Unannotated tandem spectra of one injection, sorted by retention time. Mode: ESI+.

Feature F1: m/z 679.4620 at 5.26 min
109.099  150
211.089  139
221.124  137
314.262  141
353.141  500
354.140  135
364.178  145
365.135  137
367.219  141
371.237  171
371.284  137
386.117  148
396.126  145
437.188  150
475.277  139
677.273  629
677.426  137
679.459  999

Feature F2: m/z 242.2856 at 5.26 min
95.091  203
111.121  130
145.122  192
174.973  166
199.997  177
203.059  232
226.181  185
227.067  188
229.093  322
231.110  130
239.237  119
242.286  999

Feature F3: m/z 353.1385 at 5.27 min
109.101  88
123.115  79
153.085  82
165.099  86
169.084  130
178.125  79
183.175  106
184.182  79
275.153  109
292.247  98
293.167  88
311.354  92
316.194  79
330.248  106
337.260  83
351.209  94
351.302  153
353.138  999

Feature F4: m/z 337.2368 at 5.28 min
109.103  230
125.020  251
167.102  294
175.073  262
180.085  214
187.115  289
199.111  278
211.104  272
224.242  219
257.114  219
271.114  272
274.200  235
278.179  267
295.191  299
301.102  219
319.227  246
335.216  219
337.233  999

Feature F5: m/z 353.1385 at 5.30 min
91.053  98
139.112  104
171.995  122
209.119  133
220.166  102
248.024  110
254.091  110
265.138  114
290.239  193
308.219  108
311.127  280
320.258  102
331.196  106
333.195  181
337.283  133
351.220  216
351.301  374
353.135  999

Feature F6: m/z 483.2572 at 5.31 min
97.110  80
99.085  86
142.934  80
215.148  77
221.156  129
234.114  74
235.105  89
257.143  88
293.235  91
349.136  85
390.205  86
412.147  75
435.163  75
442.278  80
451.141  75
481.245  118
481.318  114
483.256  999

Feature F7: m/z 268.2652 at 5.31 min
81.071  196
83.083  216
85.100  240
95.089  189
99.125  185
117.040  209
151.033  258
151.121  179
185.114  182
192.091  209
207.123  247
209.075  209
211.184  175
226.252  233
251.206  230
259.151  182
266.150  206
268.264  999

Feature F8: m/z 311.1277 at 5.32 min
85.105  108
137.131  139
142.942  199
144.928  99
149.131  130
173.135  108
184.181  103
189.091  103
231.140  122
249.097  149
267.112  108
267.287  120
268.263  581
277.219  112
288.121  99
295.184  120
304.145  103
311.125  999

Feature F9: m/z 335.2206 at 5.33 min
95.087  105
145.100  101
191.114  92
221.082  109
250.116  109
277.177  97
291.233  115
296.159  84
299.202  101
301.215  134
306.137  111
314.149  86
317.186  140
317.214  95
319.228  105
333.190  88
333.200  132
335.217  999

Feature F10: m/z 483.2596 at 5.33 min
109.064  117
145.062  129
196.012  125
225.113  121
235.137  145
237.936  141
245.126  115
271.094  155
295.259  137
315.194  131
331.798  115
343.035  115
429.094  131
449.334  121
481.218  131
481.267  273
481.301  199
483.257  999

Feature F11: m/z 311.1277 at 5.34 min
78.011  75
111.078  131
115.038  85
123.078  83
142.940  213
165.173  71
195.135  65
209.116  65
236.144  91
250.088  69
262.136  77
268.264  204
269.266  77
291.198  72
292.197  65
295.225  65
295.290  79
311.126  999

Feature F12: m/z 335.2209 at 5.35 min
119.090  94
126.153  33
129.087  104
136.038  120
146.104  132
149.100  116
167.108  90
173.137  92
208.121  87
218.109  144
248.241  132
255.165  111
290.189  135
310.207  76
319.189  92
325.154  94
333.208  224
335.221  999

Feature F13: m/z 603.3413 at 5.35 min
143.105  301
171.104  501
189.111  311
227.128  559
228.129  286
265.144  261
266.206  369
293.182  261
311.128  351
312.132  308
397.226  337
415.233  999
416.236  308
567.316  405
585.330  422
588.342  301
600.259  315
600.332  276

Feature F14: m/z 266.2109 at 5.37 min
93.068  51
98.984  29
119.086  46
150.952  17
207.109  54
211.208  47
221.100  39
224.105  44
226.144  12
231.061  33
235.096  43
235.920  39
237.172  51
245.115  52
247.150  46
249.144  62
254.085  13
266.210  999

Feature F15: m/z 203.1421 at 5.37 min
100.005  611
141.093  776
161.104  179
172.112  597
179.122  731
180.112  999
195.146  581
197.998  283

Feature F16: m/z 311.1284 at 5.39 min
95.060  90
125.097  87
133.104  106
142.939  222
159.122  82
173.095  82
173.135  79
179.146  103
180.144  103
236.187  89
250.119  116
268.260  272
275.203  81
277.217  89
281.124  93
289.271  111
301.174  105
311.128  999

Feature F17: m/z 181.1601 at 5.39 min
109.103  265
111.083  139
121.100  143
123.113  94
125.097  158
135.119  139
136.119  151
137.131  131
140.041  129
141.962  129
146.974  153
159.969  106
163.143  267
181.160  999

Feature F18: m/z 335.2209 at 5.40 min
195.099  252
195.140  190
199.055  215
203.116  239
210.924  219
245.074  202
250.787  210
257.133  256
282.698  281
291.115  227
295.215  198
299.167  215
300.135  281
301.229  244
312.155  194
325.674  223
333.201  244
335.222  999

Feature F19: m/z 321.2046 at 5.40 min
105.069  242
125.133  292
139.108  242
161.061  228
171.080  278
172.944  237
175.078  433
176.088  269
221.171  333
229.126  255
242.139  242
244.231  233
245.071  228
260.174  265
263.032  246
269.122  228
303.194  283
321.204  999

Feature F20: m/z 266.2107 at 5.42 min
99.046  150
121.103  174
137.134  196
204.064  125
205.024  131
215.887  142
223.120  71
239.055  98
242.979  150
249.104  112
249.148  155
250.270  49
263.908  112
266.208  999

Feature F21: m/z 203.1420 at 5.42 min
143.992  395
145.967  86
149.015  123
162.098  327
162.133  358
186.957  179
203.143  999

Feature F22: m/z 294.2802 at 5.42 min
95.081  186
97.067  235
97.100  212
107.096  239
111.118  235
127.080  242
135.118  209
158.972  246
161.134  205
173.130  190
185.136  186
208.144  268
223.126  268
243.119  239
254.107  190
275.107  212
287.069  198
294.279  999

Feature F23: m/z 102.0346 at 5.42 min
79.017  701
81.017  234
84.111  82
84.957  97
88.025  999
88.109  52
91.029  258
95.132  49
97.028  91
100.037  176

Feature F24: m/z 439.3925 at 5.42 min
90.972  110
95.089  151
97.100  118
137.129  116
203.136  116
212.157  114
251.172  114
307.137  153
316.124  116
320.293  999
321.297  260
351.166  114
381.259  106
396.165  106
412.702  140
415.111  106
419.114  110
439.386  860

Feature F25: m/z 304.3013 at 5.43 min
105.071  94
135.134  59
149.097  83
153.139  85
208.107  110
215.092  70
221.227  103
227.064  71
227.136  74
231.237  62
249.226  91
259.215  58
265.037  88
267.229  95
275.183  76
275.206  64
293.146  74
304.300  999

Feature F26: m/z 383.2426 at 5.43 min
124.091  312
183.170  307
193.125  291
195.090  296
253.101  370
271.167  354
282.275  999
283.284  333
291.136  360
295.198  296
298.077  333
322.246  338
343.125  634
365.169  338
381.191  328
381.222  687
381.301  338
383.237  354

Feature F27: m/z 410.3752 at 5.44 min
125.133  113
179.186  75
181.159  89
203.144  66
211.182  69
256.123  67
306.254  64
321.310  86
332.293  66
338.338  135
348.328  90
367.375  66
375.703  69
376.326  413
377.325  118
393.345  66
408.243  65
410.376  999

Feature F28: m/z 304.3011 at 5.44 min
83.085  72
98.105  51
107.084  53
143.093  75
150.147  53
151.146  53
167.077  68
214.122  76
222.060  61
231.049  49
234.044  48
245.183  43
249.226  40
257.219  45
259.125  70
284.290  43
287.160  54
304.301  999

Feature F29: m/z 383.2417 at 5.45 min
100.074  552
112.088  248
125.103  352
146.090  239
189.127  313
193.120  999
194.124  269
195.102  400
203.150  261
269.139  239
282.250  261
343.132  669
344.126  356
355.671  274
356.696  300
365.230  269
379.140  261
381.228  308

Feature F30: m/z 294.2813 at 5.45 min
117.996  196
125.096  252
135.076  240
147.113  244
149.092  248
174.134  208
177.159  180
179.064  268
182.201  244
195.143  252
196.207  204
201.132  196
247.213  232
248.162  204
265.251  196
277.232  228
285.227  172
294.280  999

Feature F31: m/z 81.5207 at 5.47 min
79.017  999

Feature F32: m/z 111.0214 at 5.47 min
87.007  359
88.023  310
91.110  107
91.939  155
96.005  340
97.008  378
97.030  999
98.007  291
98.960  242
98.986  257
99.014  325
100.013  567
100.956  175
101.015  301
102.035  315
102.851  126
106.017  78
109.023  437

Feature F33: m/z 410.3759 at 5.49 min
250.147  99
315.301  104
321.317  90
333.305  86
338.339  103
339.331  148
340.299  87
348.327  178
350.338  200
351.342  114
358.310  114
360.204  79
367.368  96
376.322  177
377.322  155
393.347  85
401.187  79
410.374  999

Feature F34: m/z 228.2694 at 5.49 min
105.031  93
105.044  95
138.969  105
149.136  89
160.992  133
163.945  119
178.994  127
186.103  50
186.965  93
186.992  105
187.990  71
194.943  123
197.013  113
197.983  93
204.056  103
209.159  81
228.268  999

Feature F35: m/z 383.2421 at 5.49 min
133.009  507
141.093  485
169.086  492
181.082  463
196.098  514
209.055  434
267.167  760
282.277  528
291.203  565
343.131  999
343.758  456
344.140  478
361.171  557
366.233  434
367.203  449
369.183  434
375.193  492
381.257  912

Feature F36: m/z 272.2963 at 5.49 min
96.089  233
113.095  284
155.108  221
156.171  290
163.151  199
185.065  210
189.203  522
193.083  335
229.038  272
231.073  352
251.168  329
270.325  346
272.293  999

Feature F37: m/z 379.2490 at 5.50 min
91.040  225
111.116  221
125.062  221
126.146  281
161.131  254
167.107  258
170.105  217
221.040  213
228.888  213
252.141  273
279.249  217
329.189  232
337.108  999
337.181  232
338.102  419
370.214  228
377.228  288
379.248  741

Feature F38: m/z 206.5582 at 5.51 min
105.033  999
106.040  245
149.097  216
160.989  436
162.994  195
164.113  309
179.004  538
184.189  229
186.014  250
186.044  207
195.049  495
195.168  216
196.126  186
196.212  245
197.014  334
197.804  241
204.047  229
204.067  279

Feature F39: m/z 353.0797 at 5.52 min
144.937  329
147.111  280
197.161  301
205.006  404
207.077  308
221.055  349
230.121  417
291.031  390
295.232  390
302.142  315
311.119  363
313.183  308
316.230  376
325.211  370
337.108  329
351.166  404
351.196  664
353.078  999

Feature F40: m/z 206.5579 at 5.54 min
105.033  531
105.069  172
106.036  191
117.003  133
143.992  238
160.989  812
168.968  125
177.037  234
178.996  492
181.981  199
182.161  164
189.004  144
189.094  160
195.049  683
197.012  597
198.847  74
199.128  74
204.056  999

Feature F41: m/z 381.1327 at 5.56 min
97.104  61
137.094  65
141.138  69
157.082  70
171.103  81
228.061  62
246.166  58
268.164  64
279.152  62
291.201  60
297.140  78
333.217  65
343.142  63
359.680  61
374.158  81
379.250  242
379.303  69
381.133  999

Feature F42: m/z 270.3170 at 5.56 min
99.048  71
109.105  106
131.000  87
131.086  85
158.198  57
182.105  40
225.179  78
226.144  71
252.176  60
254.212  79
268.304  47
268.721  79
270.315  999

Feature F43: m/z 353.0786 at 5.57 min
95.085  520
121.105  693
134.033  520
147.120  581
219.210  530
242.145  581
248.056  561
261.215  653
263.234  510
271.160  693
287.123  693
307.182  653
311.126  938
317.207  479
328.013  561
332.063  683
351.109  500
351.210  999

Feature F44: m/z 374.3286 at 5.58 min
99.085  92
105.075  96
112.109  92
125.097  109
149.059  270
161.109  103
167.128  111
205.118  103
236.135  153
255.139  107
255.232  999
256.238  146
285.109  135
305.180  100
331.671  107
341.066  100
372.188  100
374.329  611

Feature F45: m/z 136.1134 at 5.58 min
121.087  142
133.978  138
136.112  999

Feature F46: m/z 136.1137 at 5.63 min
99.995  166
114.026  241
117.960  153
117.978  185
121.094  205
136.113  999

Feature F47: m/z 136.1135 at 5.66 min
93.068  87
121.085  102
125.028  224
136.112  999

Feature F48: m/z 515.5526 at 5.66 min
151.116  109
177.167  102
227.061  101
258.279  999
259.283  226
260.283  139
285.156  137
296.231  92
347.224  95
357.136  95
433.139  109
446.209  99
467.266  168
469.290  119
493.377  99
512.355  105
513.316  141
515.547  253

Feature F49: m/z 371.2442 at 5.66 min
81.071  553
95.091  669
127.109  999
135.120  669
200.101  553
218.995  621
231.097  534
243.007  524
258.283  718
259.292  534
261.183  543
268.250  514
283.217  524
305.253  543
329.189  572
329.250  514
352.177  611
355.256  631

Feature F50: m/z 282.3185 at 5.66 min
100.992  447
109.099  307
120.037  440
135.113  377
147.080  419
161.129  272
171.082  245
173.108  356
194.157  300
199.929  377
207.060  259
223.093  300
241.136  370
242.281  251
253.251  286
263.160  412
265.248  293
282.315  999

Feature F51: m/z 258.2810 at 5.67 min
92.872  8
95.085  7
107.084  7
127.080  6
131.114  7
147.065  6
147.116  7
156.171  6
174.904  10
221.187  6
227.067  7
240.090  7
240.266  42
241.274  10
245.982  9
253.761  7
256.304  36
258.280  999

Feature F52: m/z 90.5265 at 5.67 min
79.018  477
80.406  431
81.750  174
88.026  999
88.523  424

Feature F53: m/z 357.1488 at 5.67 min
95.087  145
173.019  147
187.063  149
202.096  132
211.109  154
214.990  176
237.077  137
245.219  181
314.191  142
315.182  245
317.041  142
326.051  130
332.178  140
338.289  145
346.686  149
355.266  130
355.296  152
357.146  999

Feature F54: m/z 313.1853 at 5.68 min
85.103  333
91.054  327
105.071  315
113.095  327
127.109  327
131.086  363
141.006  333
141.129  418
149.060  999
151.075  321
151.148  333
185.038  315
191.144  309
255.257  363
277.171  309
296.156  442
296.298  309
313.184  557

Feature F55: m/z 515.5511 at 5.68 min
148.122  396
165.132  296
183.113  285
210.075  280
211.101  354
233.159  328
258.280  999
269.158  317
276.131  307
276.207  365
282.277  280
337.101  275
411.174  275
411.784  354
459.281  322
461.301  280
501.170  301
506.289  534

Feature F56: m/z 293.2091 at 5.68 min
95.048  320
95.087  354
139.110  261
148.115  244
151.111  296
152.106  360
157.105  221
159.114  302
195.093  261
207.066  395
209.148  325
223.127  366
251.124  279
260.116  250
274.220  296
275.195  261
291.265  320
293.209  999

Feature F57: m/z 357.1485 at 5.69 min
85.102  72
102.089  78
125.095  81
152.116  74
181.118  88
200.104  72
208.119  92
258.149  86
259.289  74
314.184  135
315.134  81
315.182  83
331.182  77
338.344  86
340.246  81
355.152  460
355.195  144
357.147  999

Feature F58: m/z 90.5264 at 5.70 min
79.017  999
88.025  325

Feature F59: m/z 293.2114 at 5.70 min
121.103  365
125.098  441
146.104  296
152.111  117
197.047  324
209.116  296
211.063  331
220.178  269
252.097  241
253.214  276
260.171  448
275.203  434
276.202  289
276.251  469
277.184  241
283.147  138
291.150  262
293.211  999

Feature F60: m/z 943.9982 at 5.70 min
191.108  210
267.128  239
280.194  248
355.157  210
371.153  235
375.225  244
537.300  206
547.385  206
614.316  244
621.341  210
623.247  227
645.320  219
787.472  231
838.543  215
892.872  260
895.508  235
942.491  239
944.009  999

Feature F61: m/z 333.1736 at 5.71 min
93.066  247
175.025  281
184.076  247
216.188  314
219.178  266
221.115  228
251.169  205
253.214  999
254.217  428
254.793  166
271.196  247
276.899  166
280.154  300
291.190  171
304.148  271
313.197  205
315.240  224
331.174  438

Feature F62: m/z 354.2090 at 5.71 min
85.098  337
90.979  326
91.051  298
95.083  292
114.094  348
142.936  797
144.935  359
147.114  326
165.834  320
169.190  567
191.114  455
275.091  298
291.207  314
313.185  999
317.256  320
331.197  954
332.188  309
338.183  320

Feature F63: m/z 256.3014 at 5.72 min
81.067  16
91.965  9
95.086  7
97.073  9
109.101  7
141.129  7
142.088  6
143.134  11
145.083  8
184.838  6
191.168  7
193.192  9
221.189  8
237.231  9
238.118  8
239.206  11
240.265  17
256.301  999

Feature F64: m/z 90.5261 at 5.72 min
75.012  289
78.974  473
79.014  517
88.024  999

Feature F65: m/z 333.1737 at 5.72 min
110.107  217
147.039  238
177.048  230
185.022  213
198.093  171
225.170  263
239.228  213
253.216  999
254.220  364
259.218  242
282.250  222
283.144  230
291.177  226
291.203  414
293.204  222
295.280  180
314.184  180
331.181  238

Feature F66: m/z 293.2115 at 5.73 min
90.979  215
95.083  223
98.099  219
109.064  191
110.105  159
111.104  223
150.987  255
151.111  521
158.959  207
177.096  219
220.181  295
241.112  187
251.194  255
252.147  203
269.067  227
271.921  183
291.241  263
293.213  999

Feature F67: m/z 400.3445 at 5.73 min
107.086  168
121.108  168
167.110  198
185.128  219
280.144  250
281.248  999
282.254  292
282.283  445
332.156  183
355.135  283
357.144  588
358.147  265
358.217  198
359.145  292
369.732  183
382.220  174
392.695  204
400.342  399

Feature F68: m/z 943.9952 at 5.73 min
173.103  313
174.137  307
258.306  302
351.159  346
356.148  417
361.206  346
429.131  324
472.162  340
477.313  362
488.285  313
501.233  296
580.325  329
626.346  417
629.258  373
633.289  362
850.928  384
941.595  401
943.997  999

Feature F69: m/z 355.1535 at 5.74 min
84.089  93
97.073  98
97.102  89
137.129  97
141.088  100
142.939  167
165.839  97
263.234  104
287.129  92
313.032  100
313.181  178
331.197  132
332.186  92
335.692  121
348.230  101
353.187  90
353.223  132
355.152  999

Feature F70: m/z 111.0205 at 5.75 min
79.021  721
88.025  455
90.008  666
93.014  677
97.006  788
98.030  633
100.016  788
100.962  710
102.035  999
104.950  733
106.009  710
109.020  766

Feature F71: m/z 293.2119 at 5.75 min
81.071  398
99.044  349
105.073  461
125.095  321
137.096  300
141.101  755
142.100  468
149.129  468
183.145  356
183.790  321
193.122  496
210.924  391
219.163  328
234.038  356
269.093  489
273.107  440
275.201  489
293.215  999

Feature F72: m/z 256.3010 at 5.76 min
83.090  44
95.087  31
103.079  32
109.097  31
113.097  34
123.120  37
125.100  41
149.135  37
168.110  32
168.151  31
211.213  35
217.082  56
218.133  39
219.210  39
219.248  32
237.221  31
240.271  52
256.300  999

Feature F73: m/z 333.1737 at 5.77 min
135.118  327
151.094  627
164.029  504
183.005  398
237.093  336
245.230  389
253.215  999
254.218  460
289.271  345
293.174  522
293.212  531
299.174  433
310.312  424
314.159  407
315.196  477
325.147  415
331.044  345
331.200  442

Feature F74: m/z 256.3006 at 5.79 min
91.051  69
95.083  65
97.100  149
99.119  78
107.088  72
127.091  86
137.134  94
139.148  67
143.113  74
181.160  65
203.180  72
221.187  86
221.221  74
237.223  72
239.203  124
246.122  64
248.115  77
256.300  999

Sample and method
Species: Homo sapiens
MS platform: maXis
Sample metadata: method: maXis Impact, ESI positive; extract: ethanol-water (1:1); material: phone surface swab; time: 4 months after first collection (Time2)
Study: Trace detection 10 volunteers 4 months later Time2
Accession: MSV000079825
